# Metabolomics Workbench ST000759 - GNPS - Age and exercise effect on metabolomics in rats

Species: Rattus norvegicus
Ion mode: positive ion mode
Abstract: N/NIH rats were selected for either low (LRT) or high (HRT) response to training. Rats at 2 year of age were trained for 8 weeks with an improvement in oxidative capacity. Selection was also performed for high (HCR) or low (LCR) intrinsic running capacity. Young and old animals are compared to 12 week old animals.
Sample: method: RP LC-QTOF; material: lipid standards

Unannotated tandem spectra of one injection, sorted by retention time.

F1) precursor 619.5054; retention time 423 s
59.0610 (int. 10)
59.0683 (int. 7)
88.1149 (int. 2)
559.3149 (int. 2)
559.5347 (int. 15)
601.5063 (int. 10)
619.4983 (int. 100)

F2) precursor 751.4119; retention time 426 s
100.1137 (int. 61)
200.2397 (int. 50)
534.5099 (int. 24)
574.5103 (int. 17)
575.5172 (int. 25)
620.0267 (int. 17)
650.4929 (int. 100)
650.5294 (int. 18)
691.4503 (int. 18)
751.4204 (int. 32)

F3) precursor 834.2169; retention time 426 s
223.0618 (int. 3)
266.9963 (int. 6)
281.0529 (int. 8)
341.0220 (int. 12)
355.0696 (int. 32)
371.0990 (int. 29)
429.0903 (int. 14)
445.1188 (int. 16)
503.1133 (int. 3)
834.2170 (int. 100)

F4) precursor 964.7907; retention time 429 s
413.2642 (int. 18)
574.5159 (int. 100)
964.7903 (int. 44)

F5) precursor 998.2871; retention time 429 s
281.0503 (int. 7)
341.0173 (int. 7)
355.0699 (int. 21)
371.1002 (int. 20)
429.0884 (int. 17)
445.1189 (int. 13)
503.1072 (int. 8)
519.1384 (int. 3)
963.2504 (int. 12)
998.2855 (int. 100)

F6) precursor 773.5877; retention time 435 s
184.0729 (int. 12)
492.3443 (int. 4)
579.5322 (int. 4)
601.5123 (int. 10)
725.5176 (int. 17)
762.5990 (int. 100)
773.5905 (int. 16)

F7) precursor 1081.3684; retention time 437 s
579.5055 (int. 4)
579.5379 (int. 14)
580.5175 (int. 4)
580.5405 (int. 10)
720.5677 (int. 6)
721.5345 (int. 3)
785.5748 (int. 23)
870.5397 (int. 7)
1064.2806 (int. 6)
1081.3706 (int. 100)

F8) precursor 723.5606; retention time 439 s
580.5388 (int. 31)
581.5403 (int. 20)
582.5426 (int. 100)
723.5628 (int. 99)

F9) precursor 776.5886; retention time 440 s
372.1051 (int. 7)
446.2045 (int. 9)
579.5311 (int. 22)
591.3645 (int. 13)
601.5196 (int. 15)
709.5308 (int. 11)
716.4557 (int. 38)
725.5029 (int. 19)
758.5001 (int. 8)
768.6092 (int. 100)

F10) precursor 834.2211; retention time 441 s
223.0635 (int. 4)
266.9994 (int. 5)
281.0506 (int. 9)
297.0821 (int. 2)
341.0177 (int. 9)
355.0703 (int. 33)
371.1015 (int. 38)
429.0878 (int. 15)
445.1193 (int. 18)
834.2178 (int. 100)

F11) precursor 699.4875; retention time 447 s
120.9647 (int. 1)
309.1377 (int. 1)
579.5323 (int. 19)
601.5150 (int. 25)
697.2763 (int. 1)
699.4902 (int. 100)

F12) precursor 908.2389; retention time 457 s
266.9996 (int. 3)
281.0500 (int. 5)
341.0210 (int. 7)
355.0687 (int. 21)
371.1004 (int. 22)
429.0902 (int. 9)
445.1194 (int. 15)
519.1476 (int. 3)
783.3130 (int. 2)
908.2383 (int. 100)
